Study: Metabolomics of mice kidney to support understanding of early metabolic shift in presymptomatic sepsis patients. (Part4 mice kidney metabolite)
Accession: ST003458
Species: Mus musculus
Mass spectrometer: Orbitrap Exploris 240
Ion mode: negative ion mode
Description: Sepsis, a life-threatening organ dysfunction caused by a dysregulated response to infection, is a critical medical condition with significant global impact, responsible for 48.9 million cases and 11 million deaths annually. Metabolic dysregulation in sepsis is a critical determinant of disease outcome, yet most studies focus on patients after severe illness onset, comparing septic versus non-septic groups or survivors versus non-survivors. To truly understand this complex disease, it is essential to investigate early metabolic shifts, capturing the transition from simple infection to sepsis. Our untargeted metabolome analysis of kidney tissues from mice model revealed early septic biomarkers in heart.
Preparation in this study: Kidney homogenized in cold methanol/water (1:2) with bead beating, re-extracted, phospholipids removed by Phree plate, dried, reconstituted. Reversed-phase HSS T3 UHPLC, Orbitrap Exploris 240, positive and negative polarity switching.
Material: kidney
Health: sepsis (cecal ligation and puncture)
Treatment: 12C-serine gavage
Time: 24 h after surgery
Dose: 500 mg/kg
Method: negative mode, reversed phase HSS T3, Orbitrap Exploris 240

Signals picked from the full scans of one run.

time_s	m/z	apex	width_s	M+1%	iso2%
348	157.872	9.3e4	15	-	-
348	386.015	8.7e4	3	-	-
348	267.021	8.3e4	3	-	-
348	331.162	8.2e4	3	-	-
348	230.997	5.7e5	3	-	-
348	543.108	4.0e5	3	24	-
348	454.220	3.7e5	3	23	-
348	507.131	3.5e5	3	38	-
348	726.242	3.3e5	3	45	-
348	102.949	2.7e5	63	-	-
348	317.020	2.7e5	5	-	-
348	528.099	1.6e5	3	-	-
348	331.142	1.6e5	3	-	-
348	350.172	8.8e4	5	-	-
349	466.223	3.4e5	3	33	-
349	567.782	1.2e5	3	-	-
349	329.183	1.0e5	5	-	-
349	380.031	9.7e4	4	-	-
349	370.002	9.4e4	4	-	-
349	386.204	8.9e4	3	-	-
349	555.111	8.5e4	3	-	-
350	272.162	2.4e5	3	-	-
350	348.160	2.3e5	3	-	-
350	823.466	1.7e5	2	32	-
350	560.774	1.3e5	3	65	-
350	578.217	1.3e5	3	-	-
350	226.120	1.2e5	3	-	-
350	274.141	1.2e5	3	-	-
350	316.152	1.1e5	5	-	-
350	505.288	1.1e5	5	-	-
350	443.176	9.6e4	3	-	-
350	365.160	8.7e4	3	-	-
350	332.031	2.8e5	3	-	-
350	456.294	2.2e5	3	-	-
350	400.170	1.7e5	3	-	-
350	322.003	1.5e5	2	-	-
350	402.178	1.4e5	3	-	-
350	338.136	1.2e5	3	-	-
351	245.114	5.5e5	3	-	-
351	366.015	3.6e5	3	-	-
351	859.417	3.4e5	3	-	-
351	344.183	2.8e5	3	-	-
351	227.104	2.2e5	3	-	-
351	355.987	2.1e5	3	-	-
351	549.235	1.7e5	3	-	-
351	741.427	1.6e5	3	-	-
351	457.190	1.4e5	3	-	-
351	434.121	1.4e5	2	-	-
351	130.087	1.4e5	4	-	-
351	395.170	1.3e5	3	-	-
351	473.187	1.1e5	3	-	-
351	298.141	9.5e4	3	-	-
352	327.986	4.1e5	3	-	-
352	512.213	3.4e5	3	-	-
352	512.113	3.0e5	3	-	-
352	595.358	2.8e5	3	-	-
352	473.147	2.5e5	3	-	-
352	456.168	2.4e5	2	-	-
352	318.149	2.2e5	3	-	-
352	420.235	2.0e5	3	-	-
352	342.052	1.9e5	2	-	-
352	343.199	1.5e5	3	-	-
352	202.122	1.4e5	3	-	-
352	509.124	1.4e5	3	-	-
352	157.135	1.4e5	3	-	-
352	590.230	1.3e5	3	-	-
352	371.230	1.2e5	3	-	-
352	514.211	1.1e5	3	-	-
352	476.237	1.1e5	3	-	-
352	290.013	1.1e5	3	-	-
352	380.230	1.0e5	3	-	-
352	467.262	1.0e5	3	-	-
352	301.049	3.6e5	3	-	-
352	300.041	3.2e5	3	-	-
352	291.021	2.6e5	3	-	-
352	326.997	2.0e5	3	-	-
352	269.112	1.9e5	3	-	-
352	328.994	1.3e5	3	-	-
352	446.980	1.3e5	3	-	-
352	305.081	1.2e5	3	-	-
352	344.051	1.2e5	3	-	-
352	303.050	1.2e5	3	-	-
352	317.093	1.1e5	3	-	-
352	293.017	8.7e4	3	-	-
352	399.272	8.5e4	3	-	-
353	89.024	5.3e5	4	-	-
353	433.267	5.1e5	3	-	-
353	486.179	4.1e5	3	-	-
353	522.156	3.8e5	2	-	-
353	387.225	2.5e5	3	19	-
353	504.304	1.7e5	3	-	-
353	288.157	1.4e5	3	-	-
353	324.133	1.2e5	3	-	-
353	450.247	1.2e5	4	-	-
353	873.991	8.9e4	3	130	-
353	557.330	8.5e4	3	-	-
353	402.149	7.8e4	3	-	-
354	320.023	5.2e5	3	-	-
354	338.149	3.8e5	3	12	29
354	416.165	3.4e5	3	-	-
354	516.189	2.3e5	3	-	-
354	356.000	1.9e5	3	-	-
354	552.166	1.9e5	3	-	-
354	322.020	1.7e5	3	-	-
354	534.315	1.6e5	3	-	-
354	302.161	1.4e5	3	-	-
354	331.060	1.4e5	3	-	-
354	357.997	1.3e5	3	-	-
354	616.259	1.2e5	3	-	-
354	500.284	1.2e5	3	-	-
354	357.007	1.0e5	3	-	-
354	176.039	9.9e4	3	-	-
354	403.220	9.2e4	3	-	-
354	302.172	9.1e4	7	-	-
354	321.031	8.8e4	3	-	-
354	472.289	8.6e4	3	-	-
354	471.207	5.2e5	3	18	-
354	393.191	4.0e5	3	20	34
354	420.210	1.9e5	3	-	-
354	724.820	1.3e5	3	71	-
354	408.177	1.3e5	3	-	-
354	391.198	1.1e5	3	-	-
354	329.183	1.1e5	5	-	-
354	357.214	1.1e5	3	-	-
354	277.086	9.3e4	5	-	-
354	502.216	8.8e4	3	-	-
355	225.897	4.0e5	11	-	-
355	135.902	4.0e5	15	-	-
355	430.181	2.3e5	3	21	-
355	279.084	2.1e5	3	-	-
355	352.164	2.1e5	3	-	-
355	459.171	1.5e5	3	-	-
355	318.109	1.5e5	3	-	-
355	443.176	1.3e5	3	-	-
355	137.899	1.3e5	11	-	-
355	227.894	1.2e5	15	-	-
355	239.903	1.2e5	20	-	-
355	564.279	1.1e5	2	-	-
355	381.154	1.0e5	3	-	-
355	211.918	9.9e4	19	-	-
356	125.873	1.6e5	5	-	-
356	215.868	1.6e5	10	-	-
356	127.870	1.0e5	11	-	-
356	217.866	9.8e4	11	-	-
356	712.874	7.9e4	3	-	-
356	358.198	2.5e5	3	-	-
356	343.130	2.3e5	3	-	-
356	93.035	2.2e5	3	-	-
356	344.183	1.0e5	3	-	-
356	497.237	8.6e4	2	-	-
357	558.236	3.7e5	2	29	-
357	548.207	3.6e5	2	-	-
357	354.020	3.2e5	3	-	-
357	302.136	3.2e5	3	-	-
357	311.107	2.3e5	4	14	-
357	329.081	2.2e5	3	-	-
357	284.125	1.9e5	3	-	-
357	356.017	1.9e5	3	-	-
357	386.204	1.8e5	3	-	-
357	355.028	1.6e5	3	-	-
357	343.148	1.6e5	3	-	-
357	276.102	1.3e5	3	-	-
357	345.177	1.2e5	5	-	-
357	297.143	1.2e5	3	-	-
357	533.346	1.2e5	3	-	-
357	357.025	1.1e5	3	-	-
357	328.073	1.1e5	3	-	-
357	509.214	9.2e4	3	-	-
358	89.024	5.3e5	3	-	-
358	286.177	4.1e5	3	15	-
358	516.340	2.1e5	3	-	-
358	655.306	1.9e5	3	-	-
358	322.154	1.5e5	3	-	-
358	319.052	1.5e5	3	-	-
358	444.211	1.5e5	3	-	-
358	400.170	1.4e5	3	-	-
358	421.209	1.2e5	3	-	-
358	332.183	1.2e5	3	-	-
358	412.220	1.1e5	3	-	-
358	248.079	1.1e5	3	-	-
358	294.084	1.1e5	3	-	-
358	370.084	9.3e4	3	-	-
358	446.175	8.4e4	5	-	-
358	478.242	7.9e4	3	-	-
358	865.383	2.4e5	3	41	36
358	664.347	1.8e5	3	72	-
358	678.277	1.7e5	3	-	-
358	700.364	1.3e5	2	-	-
358	422.194	1.2e5	3	-	-
358	346.162	8.7e4	3	-	-
358	835.433	8.7e4	3	40	-
358	829.406	8.6e4	3	-	-
358	368.159	8.0e4	3	-	-
359	373.123	3.9e5	3	-	-
359	241.119	3.4e5	3	-	-
359	332.146	2.6e5	3	16	-
359	358.047	2.0e5	3	-	-
359	313.049	1.4e5	3	-	-
359	707.841	1.4e5	3	84	-
359	281.112	1.2e5	3	-	-
359	348.018	1.1e5	3	-	-
359	365.159	1.1e5	3	-	-
359	458.262	1.0e5	4	-	-
359	443.176	9.3e4	3	-	-
359	643.379	8.9e4	3	37	-
359	423.236	8.4e4	3	-	-
359	359.055	8.4e4	3	-	-
360	444.196	1.6e5	3	-	-
360	187.061	1.5e5	3	-	-
360	641.346	1.4e5	3	56	-
360	401.240	9.2e4	3	-	-
360	663.264	9.1e4	3	-	-
360	385.209	8.1e4	5	-	-
360	868.414	2.9e5	3	94	-
360	186.077	2.3e5	4	-	-
360	117.056	1.0e5	4	-	-
360	376.057	9.7e4	3	-	-
360	460.242	8.1e4	3	-	-
361	344.031	1.3e5	3	-	-
361	408.178	1.2e5	4	31	-
361	345.039	1.1e5	3	-	-
361	843.422	1.0e5	3	-	-
361	471.207	9.8e4	3	-	-
361	267.081	7.8e4	3	-	-
362	359.107	3.6e5	3	-	-
362	414.186	3.4e5	3	17	-
362	130.087	2.9e5	3	-	-
362	230.997	2.9e5	4	-	-
362	332.125	2.4e5	3	-	-
362	338.149	1.6e5	5	20	33
362	336.170	1.5e5	3	-	-
362	267.096	1.2e5	3	-	-
362	244.130	1.1e5	3	-	-
362	875.427	1.0e5	2	-	-
362	376.118	8.9e4	3	-	-
362	947.507	8.7e4	3	52	-
362	628.829	8.7e4	3	-	-
362	210.077	8.3e4	3	-	-
362	288.157	3.9e5	3	-	-
362	343.199	3.1e5	3	-	-
362	843.495	2.7e5	3	41	-
362	457.192	1.5e5	3	-	-
362	291.102	1.5e5	3	-	-
362	472.278	1.3e5	3	-	-
362	315.167	1.2e5	3	-	-
362	485.224	1.1e5	3	-	-
362	402.150	1.1e5	3	-	-
362	400.133	9.7e4	3	-	-
363	371.230	5.4e5	4	20	-
363	308.125	3.0e5	3	-	-
363	350.172	2.7e5	3	17	-
363	330.167	2.6e5	3	-	-
363	240.135	2.2e5	3	-	-
363	308.138	1.8e5	3	-	-
363	500.309	1.5e5	3	-	-
363	386.154	1.2e5	3	-	-
363	319.984	1.1e5	3	-	-
363	479.203	1.1e5	2	-	-
363	464.265	9.9e4	3	-	-
363	444.160	9.2e4	3	-	-
363	274.986	9.2e4	3	-	-
363	542.281	8.5e4	3	33	-
364	319.097	6.1e5	3	-	-
364	89.024	5.5e5	7	-	-
364	373.173	2.1e5	3	-	-
364	318.167	2.0e5	3	-	-
364	853.527	1.6e5	3	92	-
364	370.121	1.4e5	3	-	-
364	448.137	1.3e5	4	-	-
364	357.214	1.1e5	7	-	-
364	423.152	1.1e5	3	-	-
364	450.212	1.1e5	3	-	-
364	535.302	9.7e4	3	-	-
364	639.347	9.4e4	3	-	-
364	347.089	9.0e4	3	-	-
364	449.252	9.0e4	3	-	-
364	364.151	8.7e4	3	-	-
364	642.754	8.5e4	3	61	-
364	679.390	8.3e4	3	-	-
364	584.758	4.4e5	3	50	-
364	365.096	2.9e5	3	-	-
364	430.231	2.8e5	3	21	23
364	407.144	2.3e5	3	22	-
364	350.021	2.2e5	3	-	-
364	545.262	2.1e5	3	-	-
364	585.301	1.7e5	3	-	-
364	348.160	1.4e5	3	-	-
364	422.192	1.3e5	3	-	-
364	339.992	1.3e5	3	-	-
364	526.211	1.2e5	3	-	-
364	604.227	1.2e5	3	-	-
364	438.073	1.1e5	3	-	-
364	351.028	9.9e4	3	-	-
364	436.197	9.2e4	4	-	-
364	514.213	9.0e4	3	-	-
364	460.241	8.8e4	3	45	-
365	581.256	3.3e5	3	-	-
365	344.183	1.9e5	3	-	-
365	320.129	1.8e5	3	-	-
365	473.187	1.7e5	4	22	-
365	329.031	1.6e5	3	-	-
365	171.012	1.4e5	4	-	-
365	439.197	1.2e5	3	-	-
365	627.260	1.2e5	3	-	-
366	334.144	2.6e5	3	-	-
366	416.165	1.9e5	7	16	-
366	316.188	1.8e5	2	-	-
366	359.193	1.8e5	3	-	-
366	428.252	1.7e5	3	-	-
366	272.162	1.6e5	5	-	-
366	395.170	1.4e5	4	-	-
366	212.002	1.3e5	3	-	-
366	423.037	1.1e5	3	-	-
366	417.199	9.8e4	3	-	-
366	671.369	9.1e4	3	-	-
366	770.418	8.9e4	3	-	-
366	378.039	8.3e4	3	-	-
366	380.183	8.1e4	4	-	-
366	480.209	7.8e4	3	-	-
366	661.415	5.1e5	2	-	-
366	366.180	2.5e5	3	-	-
366	387.189	1.7e5	4	-	-
366	527.332	1.5e5	3	-	-
366	375.171	1.5e5	3	-	-
366	318.149	1.4e5	3	-	-
366	602.261	1.3e5	3	-	-
366	366.166	1.1e5	4	-	-
366	684.332	1.1e5	3	-	-
366	455.069	1.1e5	3	-	-
366	304.134	1.0e5	4	-	-
366	487.253	8.5e4	2	-	-
366	368.177	7.9e4	3	-	-
367	364.049	4.9e5	3	-	-
367	560.367	3.9e5	3	-	-
367	558.236	3.8e5	3	-	-
367	357.251	3.8e5	3	-	-
367	329.081	2.5e5	3	-	-
367	548.208	2.2e5	2	-	-
367	343.148	2.1e5	5	-	-
367	354.020	1.5e5	3	-	-
367	319.052	1.5e5	3	-	-
367	316.151	1.4e5	7	-	-
367	370.084	1.3e5	5	-	-
367	297.143	1.3e5	5	-	-
367	269.067	1.2e5	3	-	-
367	366.046	1.2e5	4	-	-
367	355.028	1.2e5	3	-	-
367	356.018	1.0e5	3	-	-
367	328.073	8.5e4	5	-	-
367	265.133	8.2e4	4	-	-
368	320.162	3.9e5	3	-	-
368	599.316	1.5e5	2	-	-
368	674.341	1.4e5	3	78	-
368	431.288	1.4e5	5	-	-
368	489.294	1.2e5	5	-	-
368	434.154	1.1e5	3	-	-
368	852.940	1.0e5	3	122	-
368	204.030	9.3e4	3	-	-
368	346.162	6.0e5	3	-	-
368	406.050	3.6e5	3	-	-
368	375.120	3.1e5	3	-	-
368	156.067	3.1e5	3	-	-
368	394.198	2.4e5	4	-	-
368	676.331	2.1e5	3	-	-
368	550.293	1.9e5	2	-	-
368	396.021	1.5e5	2	-	-
368	329.183	1.2e5	5	-	-
368	429.236	1.0e5	3	-	-
369	274.120	5.0e5	3	11	-
369	116.035	3.8e5	3	-	-
369	408.178	3.4e5	3	-	-
369	358.198	2.4e5	3	-	-
369	245.114	1.9e5	3	-	-
369	277.086	1.4e5	3	-	-
369	405.181	1.3e5	3	-	-
369	614.352	1.0e5	3	-	-
369	841.916	9.9e4	3	107	-
369	401.204	9.8e4	3	-	-
369	504.283	9.5e4	3	-	-
369	638.824	9.3e4	3	-	-
370	418.256	4.8e5	3	-	-
370	286.177	4.7e5	3	13	-
370	350.172	4.4e5	3	24	-
370	378.167	3.9e5	3	17	-
370	530.356	3.7e5	3	-	-
370	349.013	3.5e5	3	15	-
370	580.335	3.3e5	3	-	-
370	348.005	3.1e5	3	-	-
370	464.165	2.9e5	3	-	-
370	414.186	2.5e5	3	-	-
370	386.149	2.4e5	2	26	-
370	385.257	2.4e5	3	-	-
370	394.162	2.3e5	3	-	-
370	600.319	2.2e5	3	-	-
370	485.224	2.1e5	3	22	-
370	629.316	2.1e5	3	35	-
370	364.188	1.9e5	3	-	-
370	832.348	1.9e5	3	104	-
370	774.354	1.8e5	3	63	-
370	396.178	1.7e5	3	-	-
